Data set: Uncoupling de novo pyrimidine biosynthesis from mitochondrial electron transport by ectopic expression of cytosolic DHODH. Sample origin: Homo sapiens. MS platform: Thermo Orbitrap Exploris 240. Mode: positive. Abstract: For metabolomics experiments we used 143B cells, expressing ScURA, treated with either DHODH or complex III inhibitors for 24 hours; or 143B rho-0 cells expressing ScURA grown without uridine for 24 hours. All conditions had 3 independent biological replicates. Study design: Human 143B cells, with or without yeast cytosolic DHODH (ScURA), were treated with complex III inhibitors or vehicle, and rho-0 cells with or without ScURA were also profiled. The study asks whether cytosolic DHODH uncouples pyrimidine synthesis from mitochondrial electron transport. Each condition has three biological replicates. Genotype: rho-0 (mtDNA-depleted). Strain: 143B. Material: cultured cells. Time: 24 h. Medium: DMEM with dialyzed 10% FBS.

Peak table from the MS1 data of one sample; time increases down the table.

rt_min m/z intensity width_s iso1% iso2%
6.22 284.004 1.1e5 18 - -
6.22 158.081 5.8e4 28 - -
6.23 119.049 4.3e5 12 - -
6.23 327.192 9.0e4 7 - -
6.23 206.081 5.6e4 15 - -
6.25 79.230 1.8e5 8 - -
6.25 183.078 1.6e5 14 - -
6.25 429.101 1.2e5 12 - -
6.25 204.086 1.2e5 24 - -
6.25 227.048 8.9e4 13 - -
6.26 147.044 7.3e5 16 12 -
6.26 364.117 2.1e5 8 - -
6.26 213.092 1.0e5 29 - -
6.26 223.108 8.1e4 13 - -
6.28 123.044 7.2e5 11 - -
6.28 182.086 3.0e5 16 - -
6.28 308.091 2.8e5 25 - -
6.28 212.102 2.6e5 29 - -
6.28 182.085 2.0e5 16 - -
6.28 198.953 1.7e5 33 - -
6.28 146.117 1.3e5 7 - -
6.28 107.049 6.9e4 13 - -
6.28 212.106 6.8e4 25 - -
6.28 226.928 5.9e4 11 - -
6.28 148.043 5.7e4 12 - -
6.30 786.165 9.8e4 9 - -
6.30 341.962 5.8e4 17 - -
6.30 95.049 5.7e4 16 - -
6.33 181.038 8.1e5 10 - -
6.33 117.074 5.0e5 4 - -
6.33 194.117 4.7e5 55 - -
6.33 166.086 4.0e5 4 - -
6.33 132.102 4.0e5 4 - -
6.33 213.095 3.2e5 25 - -
6.33 342.139 2.4e5 13 - -
6.33 184.073 2.0e5 5 - -
6.33 168.069 1.5e5 5 - -
6.33 86.096 1.3e5 5 - -
6.33 716.026 1.3e5 28 - -
6.33 343.234 9.4e4 12 - -
6.33 224.059 9.3e4 21 - -
6.33 188.071 8.9e4 4 - -
6.33 203.052 8.1e4 10 - -
6.33 130.050 8.1e4 20 - -
6.33 226.107 7.7e4 22 - -
6.33 91.054 7.4e4 16 - -
6.33 118.123 5.9e4 11 - -
6.33 186.076 5.7e4 24 - -
6.33 257.149 5.4e4 38 - -
6.34 146.118 2.8e5 9 - -
6.34 180.087 1.1e5 12 - -
6.36 79.008 2.5e5 10 - -
6.37 123.044 5.5e5 5 - -
6.37 79.674 1.3e5 10 - -
6.37 234.108 5.6e4 10 - -
6.39 122.081 8.5e5 7 - -
6.39 79.452 2.7e5 11 - -
6.42 183.085 1.1e6 5 - -
6.44 195.123 4.5e5 13 - -
6.44 366.133 6.2e4 13 - -
6.47 274.187 6.0e4 21 - -
6.48 181.038 1.0e6 8 - -
6.50 79.674 2.0e5 7 - -
6.51 85.076 2.1e5 7 - -
6.51 78.786 1.9e5 15 - -
6.53 195.123 4.3e5 6 - -
6.55 132.066 1.4e5 8 - -
6.56 247.129 1.8e5 7 - -
6.59 195.123 4.7e5 5 - -
6.59 204.087 1.2e5 8 - -
6.61 554.057 1.1e6 23 - -
6.61 166.053 1.1e6 7 5 4
6.61 551.062 7.7e5 22 - -
6.61 418.554 5.2e5 22 - -
6.61 710.070 5.0e5 25 - -
6.61 151.096 2.9e5 4 - -
6.61 875.072 2.5e5 16 - -
6.61 416.556 2.4e5 15 - -
6.61 230.047 2.4e5 29 - -
6.61 421.549 2.3e5 20 - -
6.61 872.077 2.2e5 20 - -
6.61 162.112 2.2e5 4 - -
6.61 212.089 2.0e5 4 - -
6.61 449.049 1.9e5 17 - -
6.61 557.053 1.8e5 17 - -
6.61 387.180 1.7e5 7 - -
6.61 168.069 1.4e5 6 - -
6.61 472.555 1.4e5 17 - -
6.61 610.056 1.2e5 4 - -
6.61 713.035 1.2e5 14 - -
6.61 470.558 1.1e5 7 - -
6.61 552.559 1.1e5 17 - -
6.61 88.064 1.0e5 16 - -
6.61 474.552 9.6e4 16 - -
6.61 611.054 9.4e4 18 - -
6.61 346.038 8.5e4 10 - -
6.61 554.556 8.3e4 19 - -
6.61 711.038 8.1e4 26 - -
6.61 183.996 7.5e4 5 - -
6.61 368.546 7.2e4 17 - -
6.61 309.551 7.0e4 11 - -
6.61 71.037 6.9e4 5 - -
6.61 715.031 6.6e4 23 - -
6.62 60.081 6.4e4 9 - -
6.64 555.555 5.8e4 15 - -
6.65 195.123 4.7e5 5 - -
6.65 275.135 1.1e5 7 - -
6.67 74.096 5.1e5 43 6 -
6.67 501.054 4.4e5 25 - -
6.69 183.086 1.8e5 11 - -
6.69 314.544 9.3e4 15 - -
6.69 173.021 8.9e4 10 - -
6.69 165.076 7.5e4 12 - -
6.69 498.058 6.7e4 12 - -
6.69 255.107 5.5e4 13 - -
6.70 662.061 2.5e5 29 - -
6.70 344.091 1.4e5 10 - -
6.70 422.548 1.0e5 16 - -
6.70 877.069 1.0e5 17 - -
6.70 551.560 9.0e4 18 - -
6.70 279.119 7.3e4 8 - -
6.70 870.079 6.4e4 18 - -
6.70 141.067 6.2e4 10 - -
6.70 129.055 5.4e4 11 - -
6.72 366.549 2.0e5 16 - -
6.72 183.035 1.8e5 26 - -
6.72 495.063 1.6e5 27 - -
6.72 103.131 1.2e5 10 - -
6.72 88.112 1.0e5 19 - -
6.72 390.055 7.0e4 15 - -
6.72 654.072 6.6e4 23 - -
6.73 555.056 6.9e5 22 - -
6.73 232.044 2.7e5 30 - -
6.73 609.057 2.6e5 23 - -
6.73 341.045 2.5e5 20 - -
6.73 365.550 2.4e5 16 - -
6.73 503.051 2.3e5 29 - -
6.73 367.547 1.4e5 8 - -
6.73 473.554 1.4e5 15 - -
6.73 553.557 1.2e5 18 - -
6.73 178.040 8.9e4 20 - -
6.73 715.099 7.9e4 28 - -
6.73 196.067 6.9e4 23 - -
6.73 714.565 6.5e4 20 - -
6.73 284.047 6.3e4 25 - -
6.75 393.051 7.1e5 24 - -
6.75 419.552 5.3e5 22 - -
6.75 195.123 4.8e5 16 - -
6.75 420.551 3.8e5 21 - -
6.75 364.552 1.9e5 22 - -
6.75 313.546 1.7e5 17 - -
6.75 291.038 1.2e5 25 - -
6.75 394.049 1.0e5 9 - -
6.75 708.073 9.5e4 20 - -
6.75 713.026 9.3e4 25 - -
6.75 711.029 9.0e4 25 - -
6.75 715.023 7.8e4 30 - -
6.75 713.566 6.8e4 19 - -
6.75 606.561 6.5e4 6 - -
6.75 500.055 6.2e4 8 - -
6.75 193.082 5.7e4 10 - -
6.75 817.076 5.7e4 22 - -
6.76 658.067 3.2e5 24 - -
6.76 656.070 2.1e5 25 - -
6.76 392.052 1.7e5 18 - -
6.76 664.057 1.4e5 18 - -
6.76 380.112 8.5e4 16 - -
6.76 452.045 8.2e4 22 - -
6.76 821.071 7.2e4 23 - -
6.76 78.564 5.8e4 7 - -
6.78 721.055 8.8e5 27 7 27
6.78 391.053 6.5e5 24 - -
6.78 339.048 5.7e5 19 - -
6.78 550.063 4.7e5 22 - -
6.78 442.060 4.0e5 24 41 -
6.78 660.064 3.9e5 24 - -
6.78 337.051 2.9e5 17 - -
6.78 389.056 2.5e5 25 - -
6.78 603.066 2.2e5 21 - -
6.78 876.070 1.6e5 19 - -
6.78 234.041 1.5e5 27 - -
6.78 549.065 1.4e5 19 - -
6.78 286.044 1.0e5 23 - -
6.78 819.073 9.0e4 17 - -
6.78 343.041 8.7e4 23 - -
6.78 558.051 8.2e4 10 - -
6.78 385.129 6.8e4 15 - -
6.78 550.562 6.6e4 12 - -
6.78 445.554 6.2e4 11 - -
6.78 418.053 6.2e4 7 - -
6.79 716.061 8.5e5 26 - -
6.79 289.041 7.3e5 28 - -
6.79 445.055 7.0e5 17 - -
6.79 79.230 6.7e5 27 - -
6.79 499.057 5.8e5 24 - -
6.79 344.041 5.7e5 23 - -
6.79 79.008 5.6e5 27 - -
6.79 79.452 5.3e5 25 - -
6.79 605.063 5.2e5 18 - -
6.79 497.060 4.7e5 23 - -
6.79 606.062 4.5e5 18 - -
6.79 450.048 3.8e5 24 - -
6.79 395.048 3.0e5 24 - -
6.79 79.674 2.9e5 19 - -
6.79 78.786 2.8e5 18 - -
6.79 311.548 2.8e5 19 - -
6.79 873.075 2.6e5 12 - -
6.79 604.065 2.6e5 9 - -
6.79 312.547 2.5e5 22 - -
6.79 874.074 2.4e5 23 - -
6.79 310.550 1.8e5 17 - -
6.79 471.557 1.6e5 18 - -
6.79 871.078 1.3e5 16 - -
6.79 79.896 1.1e5 25 - -
6.79 397.045 1.0e5 25 - -
6.79 715.105 8.8e4 18 - -
6.79 878.068 7.5e4 10 - -
6.79 548.066 6.0e4 12 - -
6.79 605.563 5.9e4 9 - -
6.79 601.070 5.5e4 4 - -
6.81 607.060 5.0e5 23 52 -
6.81 417.555 3.9e5 24 - -
6.81 556.054 3.5e5 20 - -
6.81 363.553 1.5e5 11 - -
6.81 180.037 9.9e4 22 - -
6.81 505.048 8.5e4 22 - -
6.81 475.551 7.7e4 13 - -
6.81 525.558 6.3e4 9 - -
6.84 176.971 3.1e5 32 - -
6.84 267.195 5.8e4 51 - -
6.86 133.061 2.2e5 7 - -
6.86 198.953 1.7e5 5 - -
6.86 147.022 1.4e5 8 - -
6.86 220.935 1.2e5 5 - -
6.87 384.150 4.1e5 9 - -
6.87 308.091 3.3e5 6 - -
6.87 322.107 2.2e5 6 - -
6.87 350.102 1.9e5 6 - -
6.87 80.948 1.4e5 9 - -
6.87 204.087 1.3e5 9 - -
6.87 222.097 1.3e5 6 - -
6.87 164.930 1.0e5 4 - -
6.87 247.129 9.3e4 7 - -
6.87 366.140 8.9e4 6 - -
6.87 142.948 8.0e4 5 - -
6.87 227.102 7.8e4 18 - -
6.87 76.039 7.4e4 7 - -
6.87 282.118 7.1e4 11 - -
6.87 212.104 7.0e4 6 - -
6.87 289.049 6.7e4 18 - -
6.87 156.984 6.5e4 31 - -
6.87 186.076 6.3e4 11 - -
6.87 383.218 6.1e4 11 - -
6.89 205.068 6.7e5 4 - -
6.89 355.171 6.7e5 7 15 -
6.89 240.142 2.1e5 18 - -
6.89 168.077 1.1e5 9 - -
6.89 345.003 9.4e4 15 - -
6.89 313.176 8.8e4 16 - -
6.89 299.258 7.9e4 39 - -
6.89 290.002 7.8e4 5 - -
6.89 277.089 6.6e4 4 - -
6.89 292.000 5.8e4 27 - -
6.89 391.284 5.8e4 11 - -
6.89 341.009 5.7e4 23 - -
6.89 286.238 5.5e4 11 - -
6.90 412.036 1.6e5 5 - -
6.90 429.208 1.4e5 7 - -
6.90 292.036 1.1e5 6 - -
6.90 261.121 7.5e4 16 - -
6.90 188.103 6.2e4 13 - -
6.90 245.149 5.5e4 14 - -
6.92 354.077 7.7e5 11 12 -
6.92 284.197 2.9e5 12 - -
6.92 403.133 2.3e5 5 - -
6.92 565.165 1.5e5 11 - -
6.92 685.165 1.5e5 9 - -
6.92 422.106 9.2e4 14 - -
6.92 315.159 9.2e4 16 - -
6.92 226.080 8.6e4 10 - -
6.92 257.153 7.6e4 8 - -
6.92 236.150 6.8e4 13 - -
6.93 413.177 3.5e5 10 20 -
6.93 348.069 3.5e5 11 - -
6.93 370.051 8.0e4 8 - -
6.93 619.219 6.2e4 7 - -
6.93 429.160 6.1e4 7 - -
6.93 179.064 5.8e4 77 - -
6.95 194.117 5.5e5 29 - -
6.95 264.108 2.4e5 6 - -
6.95 180.087 2.0e5 9 - -
6.95 168.069 1.8e5 4 - -
6.95 178.123 1.8e5 21 - -
6.95 72.081 1.5e5 17 - -
6.95 111.092 1.4e5 15 - -
6.95 166.086 1.4e5 7 - -
6.95 256.081 1.1e5 6 - -
6.95 244.118 1.0e5 20 - -
6.95 112.087 1.0e5 19 - -
6.95 147.076 9.3e4 14 - -
6.95 193.134 8.3e4 10 - -
6.95 226.107 7.8e4 10 - -
6.95 95.060 7.3e4 11 - -
6.95 158.081 7.2e4 11 - -
6.95 130.050 6.2e4 16 - -
6.95 245.113 6.0e4 8 - -
6.95 117.066 5.8e4 27 - -
6.96 641.201 7.4e5 8 24 6
6.96 663.183 3.1e5 8 28 -
6.96 217.107 9.6e4 36 - -
6.96 314.085 8.7e4 10 - -
6.96 405.190 8.1e4 11 - -
6.96 204.098 7.2e4 13 - -
6.96 114.055 6.3e4 74 - -
6.98 543.183 5.3e5 10 - -
6.98 339.264 1.0e5 16 - -
6.98 495.117 9.4e4 9 - -
6.98 336.274 8.9e4 70 - -
6.98 246.181 7.8e4 8 - -
6.98 380.301 7.8e4 6 - -
6.98 279.159 6.9e4 8 - -
6.98 786.601 6.2e4 9 - -
6.98 209.138 5.6e4 105 - -
7.00 589.198 9.6e5 6 22 7
7.00 429.171 7.2e5 6 20 -
7.00 212.099 2.5e5 7 - -
7.00 260.172 2.0e5 7 - -
7.00 274.187 1.6e5 12 - -
7.00 297.242 8.5e4 16 - -
7.00 146.081 7.6e4 20 - -
7.00 258.080 6.4e4 5 - -
7.01 104.107 8.1e5 6 - -
7.01 611.180 2.9e5 8 30 -
7.01 105.074 2.3e5 38 - -
7.01 330.073 9.3e4 6 - -
7.01 503.208 7.3e4 6 - -
7.01 342.166 6.8e4 6 - -
7.03 164.029 5.8e5 12 - -
7.03 86.060 3.2e5 22 - -
7.03 306.181 1.7e5 23 - -
7.03 544.187 1.3e5 10 - -
7.03 298.097 1.3e5 19 - -
7.03 122.081 1.1e5 21 - -
7.03 760.585 7.5e4 18 73 -
7.03 401.195 6.7e4 8 - -
7.03 467.118 6.3e4 5 - -
7.03 209.154 6.2e4 15 - -
7.03 405.144 6.0e4 7 - -
7.03 315.301 5.8e4 10 - -
7.03 224.128 5.7e4 13 - -
7.03 240.171 5.4e4 12 - -
7.04 810.133 3.4e5 12 42 -
7.04 358.197 1.8e5 8 - -
7.04 258.132 1.7e5 4 - -
7.04 385.154 1.7e5 10 - -
7.04 375.117 9.7e4 7 - -
7.04 312.165 7.7e4 19 - -
7.04 211.962 5.9e4 6 - -
7.04 193.095 5.4e4 12 - -
7.06 406.132 5.7e5 15 20 -
7.06 195.123 5.3e5 10 - -
7.06 250.051 5.1e5 9 15 -
7.06 233.113 3.1e5 10 - -
7.06 84.044 2.6e5 10 - -
7.06 414.102 1.9e5 7 - -
7.06 226.180 1.6e5 37 - -
7.06 263.074 1.5e5 10 - -
7.06 305.070 1.4e5 10 - -
7.06 365.105 1.4e5 6 - -
7.06 396.129 1.3e5 7 - -
7.06 198.043 1.2e5 6 - -
7.06 617.220 1.1e5 12 - -
7.06 423.183 1.1e5 14 - -
7.06 191.103 1.0e5 5 - -
7.06 331.153 8.1e4 6 - -
7.06 131.081 7.8e4 13 - -
7.06 399.187 7.6e4 13 - -
7.06 165.112 6.6e4 17 - -
7.06 214.102 6.6e4 6 - -
7.06 416.097 6.3e4 6 - -
7.06 288.254 5.7e4 13 - -
7.06 73.028 5.4e4 23 - -
7.07 445.165 2.2e5 7 - -
7.07 401.214 2.0e5 12 - -
7.07 258.053 1.7e5 6 - -
7.07 176.092 1.4e5 20 - -
7.07 338.182 1.2e5 10 - -
7.07 380.152 1.1e5 6 - -
7.07 436.084 1.0e5 6 - -
7.07 251.017 9.7e4 6 - -
7.07 214.012 9.2e4 5 - -
7.07 732.554 8.6e4 12 - -
7.07 552.146 8.4e4 4 - -
7.09 421.132 4.5e5 10 - -
7.09 194.102 2.3e5 22 - -
7.09 121.063 2.0e5 8 - -
7.09 257.067 1.9e5 10 - -
7.09 332.147 1.8e5 11 - -
7.09 366.133 1.2e5 15 - -
7.09 128.071 1.2e5 9 - -
